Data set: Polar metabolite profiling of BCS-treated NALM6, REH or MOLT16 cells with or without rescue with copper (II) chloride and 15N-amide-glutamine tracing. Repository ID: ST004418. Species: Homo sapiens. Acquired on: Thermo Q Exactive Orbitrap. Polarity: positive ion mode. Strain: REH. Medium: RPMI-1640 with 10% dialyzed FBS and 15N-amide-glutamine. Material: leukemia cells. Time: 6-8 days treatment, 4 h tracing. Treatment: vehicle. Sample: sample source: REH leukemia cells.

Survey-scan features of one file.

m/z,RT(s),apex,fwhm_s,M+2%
326.090,288,9.8e4,28,-
123.075,288,8.6e4,7,-
234.134,288,8.5e4,19,-
194.093,288,8.4e4,10,-
178.118,288,7.2e4,19,-
103.054,289,9.0e4,23,-
604.058,289,7.5e4,17,-
226.017,289,7.1e4,9,-
279.091,289,7.1e4,10,-
128.101,291,6.9e5,30,-
221.113,291,5.7e5,6,-
193.109,291,2.4e5,20,-
398.975,291,1.6e5,22,-
184.061,291,1.6e5,59,-
446.009,291,1.5e5,13,-
218.103,291,1.5e5,25,-
161.092,291,1.4e5,26,-
116.082,291,1.4e5,36,-
187.181,291,1.3e5,26,-
181.072,291,1.3e5,42,-
177.077,291,1.2e5,32,-
339.025,291,1.2e5,39,-
99.092,291,1.2e5,30,-
189.114,291,1.2e5,29,-
185.104,291,1.1e5,41,-
198.186,291,1.0e5,77,-
232.154,291,1.0e5,13,-
152.108,291,9.9e4,35,-
109.076,291,9.7e4,33,-
90.547,291,9.5e4,13,-
114.055,291,8.9e4,25,-
185.056,291,8.8e4,30,-
169.072,291,8.7e4,26,-
211.119,291,8.2e4,16,-
124.123,291,7.3e4,16,-
127.087,292,3.3e5,20,-
102.066,292,2.5e5,16,-
111.081,292,2.2e5,28,-
184.108,292,1.9e5,22,-
295.048,292,1.6e5,48,-
158.093,292,1.5e5,35,-
426.005,292,1.5e5,54,-
150.066,292,1.5e5,45,-
165.066,292,1.3e5,39,-
232.119,292,1.3e5,22,-
207.124,292,1.3e5,30,-
180.077,292,1.2e5,25,-
171.088,292,1.2e5,17,-
349.977,292,1.2e5,26,-
202.017,292,1.1e5,10,-
310.067,292,1.0e5,28,-
139.062,292,9.8e4,20,-
236.114,292,9.4e4,15,-
189.087,292,9.3e4,20,-
381.989,292,9.1e4,36,-
197.092,292,8.6e4,19,-
296.068,292,8.6e4,26,-
408.030,292,8.4e4,16,-
141.102,292,8.4e4,10,-
131.049,292,7.3e4,17,-
169.015,294,8.8e4,10,-
223.119,294,8.1e4,10,-
174.040,294,6.8e4,38,-
187.072,295,1.4e5,131,-
429.015,297,1.1e5,15,-
735.570,297,9.5e4,26,-
217.140,297,8.8e4,25,-
227.048,298,6.5e5,59,-
118.065,298,2.0e5,33,-
90.547,298,1.1e5,9,-
414.235,298,9.3e4,17,-
168.066,299,3.4e5,32,-
179.082,299,3.1e5,68,-
266.059,299,1.8e5,70,-
173.038,299,9.8e4,22,-
244.081,299,9.0e4,51,-
181.991,301,2.6e5,74,-
413.780,301,1.9e5,48,-
401.984,301,1.7e5,12,-
149.064,301,1.6e5,48,-
636.997,301,1.3e5,73,-
241.022,301,8.6e4,23,-
352.320,301,8.5e4,13,-
150.055,301,7.9e4,26,-
471.027,301,7.8e4,15,-
439.037,301,7.7e4,26,-
89.995,302,3.6e5,54,-
544.034,302,2.1e5,71,-
90.218,302,1.1e5,41,-
90.547,302,8.5e4,10,-
437.021,304,9.6e4,26,-
245.059,304,6.8e4,12,-
455.032,305,6.9e5,41,-
481.048,305,4.3e5,7,-
452.021,305,2.7e5,17,-
287.015,305,2.0e5,19,-
422.010,305,1.5e5,54,-
456.015,305,1.1e5,58,-
420.317,305,1.1e5,183,-
290.240,305,9.7e4,88,-
477.016,305,9.4e4,25,-
309.226,305,9.1e4,13,-
494.044,305,7.0e4,13,-
377.983,307,3.4e5,64,-
479.032,307,3.1e5,48,-
406.999,307,1.6e5,36,-
394.014,307,1.2e5,75,-
139.074,307,1.2e5,22,-
323.043,307,9.1e4,15,-
218.104,308,8.7e4,15,-
230.066,308,7.4e4,20,-
232.154,308,7.4e4,10,-
302.988,308,7.0e4,19,-
414.229,310,1.8e5,9,-
182.045,310,1.4e5,70,-
413.774,310,9.9e4,9,-
86.096,311,7.0e5,6,-
221.113,311,4.7e5,7,-
221.121,311,1.7e5,68,-
380.963,311,1.5e5,80,-
732.999,311,8.5e4,12,-
313.102,311,6.9e4,9,-
791.962,312,2.6e5,20,-
348.994,312,1.7e5,12,-
266.022,312,1.4e5,52,-
409.015,312,1.0e5,45,-
233.113,312,1.0e5,52,-
459.974,312,9.1e4,46,-
189.114,312,9.1e4,16,-
169.061,312,8.3e4,41,-
232.119,312,8.0e4,35,-
416.100,312,8.0e4,32,-
171.088,312,7.9e4,9,-
248.076,312,7.8e4,20,-
227.066,312,7.3e4,16,-
166.050,312,7.2e4,26,-
378.074,312,7.1e4,15,-
92.110,314,5.3e5,6,-
157.061,314,2.9e5,89,-
243.060,314,2.2e5,62,-
429.015,314,1.1e5,13,-
202.017,314,9.4e4,10,-
308.069,314,9.1e4,25,-
312.114,314,7.9e4,13,-
228.232,314,7.3e4,7,-
111.055,318,8.4e5,26,-
414.034,318,6.7e5,78,-
122.097,318,6.0e5,87,-
90.108,318,3.9e5,65,-
413.959,318,1.9e5,23,-
219.057,318,8.8e4,30,-
180.066,318,6.9e4,25,-
129.066,320,8.0e5,25,-
414.042,320,2.9e5,68,-
413.782,320,2.2e5,20,-
417.996,320,1.8e5,74,-
90.219,320,1.3e5,38,-
76.039,320,1.1e5,10,-
260.076,320,8.2e4,20,-
449.021,321,7.3e4,12,-
349.978,323,1.1e5,7,-
327.007,323,8.2e4,13,-
395.969,324,2.4e5,7,-
350.985,324,1.2e5,59,-
529.078,324,9.3e4,39,-
814.968,326,2.2e5,23,-
103.500,326,1.9e5,77,-
414.235,326,1.4e5,17,-
560.045,326,8.1e4,12,-
358.367,326,6.7e4,15,-
294.053,327,4.0e5,16,-
334.059,327,1.5e5,12,-
188.056,327,1.5e5,32,-
206.066,327,1.3e5,44,-
414.979,327,1.3e5,51,-
326.079,327,1.2e5,12,-
338.341,327,1.0e5,15,-
156.012,327,9.1e4,14,-
180.077,327,7.6e4,20,-
272.041,327,7.4e4,12,-
247.092,328,3.5e5,29,-
379.972,328,3.3e5,68,-
267.043,328,2.1e5,17,-
792.966,328,8.9e4,10,-
272.033,328,7.6e4,12,-
280.038,328,7.6e4,17,-
434.934,330,8.6e5,48,-
90.547,330,5.5e5,10,-
130.159,330,2.8e5,22,-
418.007,330,2.0e5,57,-
90.546,330,2.0e5,12,-
459.989,330,1.7e5,7,-
368.008,330,1.0e5,68,-
123.100,330,9.3e4,29,-
313.142,330,7.6e4,35,-
130.086,330,6.8e4,17,-
269.058,331,1.1e5,65,-
284.032,331,9.4e4,12,-
304.050,331,8.9e4,26,-
132.066,331,7.2e4,14,-
365.996,333,7.4e5,7,-
380.984,333,7.0e5,7,-
406.015,333,6.4e5,6,-
382.999,333,4.0e5,15,-
184.007,333,3.8e5,42,-
362.973,333,3.6e5,12,-
153.042,333,3.0e5,12,-
398.010,333,2.6e5,26,-
459.027,333,1.8e5,19,-
200.002,333,1.8e5,30,-
366.984,333,1.8e5,17,-
430.000,333,1.6e5,67,-
257.022,333,1.6e5,23,-
379.999,333,1.4e5,6,-
413.022,333,1.3e5,26,-
302.988,333,1.2e5,13,-
256.039,333,1.1e5,64,-
569.009,333,1.1e5,9,-
150.001,333,1.0e5,15,-
846.863,333,8.5e4,10,-
306.053,333,8.2e4,10,-
394.999,333,6.7e4,12,-
336.022,334,7.2e5,14,-
367.004,334,6.6e5,81,-
429.015,334,2.3e5,9,-
612.996,334,2.3e5,25,-
581.009,334,2.3e5,16,-
566.992,334,2.1e5,10,-
346.978,334,1.9e5,17,-
610.980,334,1.9e5,17,-
628.992,334,1.4e5,25,-
320.998,334,1.2e5,13,-
382.015,334,1.1e5,28,-
352.016,334,1.1e5,89,-
320.023,334,8.4e4,12,-
205.109,334,8.4e4,13,-
760.955,334,8.0e4,10,-
321.064,334,7.9e4,16,-
335.080,334,7.4e4,10,-
222.097,336,8.6e5,6,-
124.091,336,4.7e5,9,-
124.083,336,3.6e5,6,-
124.124,336,2.1e5,15,-
396.978,336,1.7e5,41,-
107.061,336,1.6e5,9,-
229.081,336,1.5e5,32,-
535.092,336,1.5e5,49,-
130.061,336,1.1e5,97,-
167.045,336,7.4e4,13,-
276.070,337,2.7e5,28,-
818.927,337,2.7e5,23,-
403.004,337,1.1e5,12,-
395.993,339,1.8e5,78,-
353.115,340,7.5e5,10,-
398.976,340,2.7e5,15,-
175.090,340,7.6e4,10,-
211.072,341,4.8e5,35,-
215.066,341,3.7e5,85,-
193.090,341,2.8e5,41,-
245.076,341,2.0e5,10,-
431.092,341,1.9e5,10,-
140.034,341,1.8e5,30,-
108.045,341,1.6e5,60,-
869.939,341,1.5e5,29,-
166.071,341,9.3e4,44,-
286.055,341,9.2e4,12,-
196.080,341,9.0e4,10,-
165.066,341,7.6e4,10,-
385.069,341,7.4e4,26,-
309.064,343,8.3e5,26,-
144.982,343,7.8e5,35,-
528.075,343,3.5e5,48,-
836.907,343,2.6e5,9,-
146.981,343,2.6e5,38,-
217.097,343,2.4e5,15,-
697.016,343,2.3e5,15,-
830.904,343,1.9e5,16,-
667.009,343,1.5e5,13,-
304.065,343,1.5e5,32,-
152.034,343,1.5e5,30,-
526.023,343,1.4e5,19,-
128.059,343,1.3e5,20,-
306.081,343,1.2e5,13,-
144.081,343,9.4e4,13,-
113.048,343,9.2e4,20,-
136.051,343,8.4e4,10,-
200.056,343,8.2e4,44,-
185.056,343,7.6e4,13,-
100.039,343,7.5e4,6,-
97.076,344,7.5e5,6,-
156.077,344,5.9e5,12,-
138.066,344,4.7e5,63,-
154.098,344,4.6e5,10,-
73.076,344,4.3e5,6,-
128.082,344,4.0e5,35,-
170.093,344,3.4e5,10,-
166.098,344,3.3e5,79,-
117.066,344,3.2e5,41,-
86.060,344,3.1e5,48,-
115.087,344,3.0e5,20,-
169.109,344,3.0e5,12,-
183.088,344,2.9e5,12,-
193.109,344,2.8e5,7,-
150.103,344,2.5e5,10,-
168.077,344,2.5e5,13,-
141.077,344,2.5e5,9,-
168.113,344,2.4e5,9,-
114.045,344,2.3e5,19,-
142.061,344,2.3e5,13,-
99.092,344,2.2e5,6,-
194.104,344,2.2e5,10,-
190.109,344,2.2e5,47,-
182.093,344,2.1e5,9,-
177.114,344,2.1e5,7,-
139.087,344,2.0e5,7,-
145.098,344,2.0e5,9,-
102.066,344,1.9e5,10,-
209.104,344,1.9e5,12,-
195.088,344,1.9e5,13,-
164.093,344,1.8e5,60,-
171.088,344,1.7e5,10,-
172.072,344,1.5e5,38,-
116.082,344,1.5e5,49,-
270.054,344,1.5e5,60,-
169.072,344,1.4e5,55,-
150.066,344,1.4e5,52,-
172.108,344,1.3e5,38,-
181.072,344,1.2e5,16,-
132.096,344,1.2e5,15,-
188.093,344,1.2e5,57,-
286.091,344,1.2e5,64,-
312.064,344,1.2e5,64,-
207.124,344,1.2e5,52,-
217.119,344,1.1e5,19,-
266.087,344,1.1e5,25,-
326.090,344,1.1e5,20,-
123.092,344,9.9e4,17,-
296.096,344,9.6e4,25,-
261.060,344,9.5e4,10,-
233.114,344,9.3e4,29,-
169.015,344,7.4e4,29,-
331.113,344,7.2e4,10,-
762.587,346,7.3e4,25,-
285.072,347,6.3e5,33,-
211.054,347,4.0e5,44,-
179.082,347,3.5e5,26,-
283.037,347,2.8e5,33,-
361.123,347,8.0e4,47,-
245.193,347,7.1e4,7,-
735.570,347,6.9e4,20,-
138.116,349,5.2e5,28,-
174.076,349,3.4e5,30,-
158.118,349,2.5e5,44,-
285.107,349,1.9e5,30,-
720.586,349,1.5e5,47,-
133.099,349,1.3e5,26,-
173.056,349,1.3e5,35,-
560.044,349,1.3e5,26,-
789.615,349,1.2e5,45,-
225.033,349,9.2e4,22,-
178.123,349,8.9e4,22,-
149.064,349,8.0e4,22,-
243.043,350,1.3e5,60,-
88.022,350,1.2e5,178,-
173.129,350,1.0e5,49,-
91.107,352,9.9e4,19,-
502.244,352,7.0e4,10,-
351.009,353,3.8e5,80,-
413.021,353,7.3e4,28,-
245.065,355,8.2e5,28,-
162.076,355,4.7e5,26,-
231.097,355,4.6e5,47,-
87.100,355,3.6e5,22,-
89.071,355,2.8e5,49,-
144.077,355,2.0e5,42,-
134.106,355,1.6e5,23,-
414.028,355,1.0e5,10,-
382.015,356,6.9e4,12,-
124.051,357,3.7e5,7,-
124.080,357,2.4e5,25,-
84.056,357,1.9e5,58,-
109.076,357,1.4e5,31,-
229.199,357,9.5e4,25,-
136.051,357,7.9e4,45,-
276.195,357,7.8e4,17,-
189.114,357,7.2e4,19,-
96.044,357,7.0e4,9,-
142.098,359,4.3e5,41,-
181.109,359,3.3e5,45,-
114.103,359,1.9e5,33,-
115.050,359,1.7e5,63,-
183.124,359,1.6e5,38,-
169.145,359,1.6e5,12,-
300.063,359,1.3e5,44,-
290.240,359,1.0e5,119,-
152.017,359,8.9e4,70,-
141.103,359,8.9e4,39,-
127.106,359,8.6e4,25,-
242.175,359,7.3e4,15,-
313.142,359,7.1e4,10,-
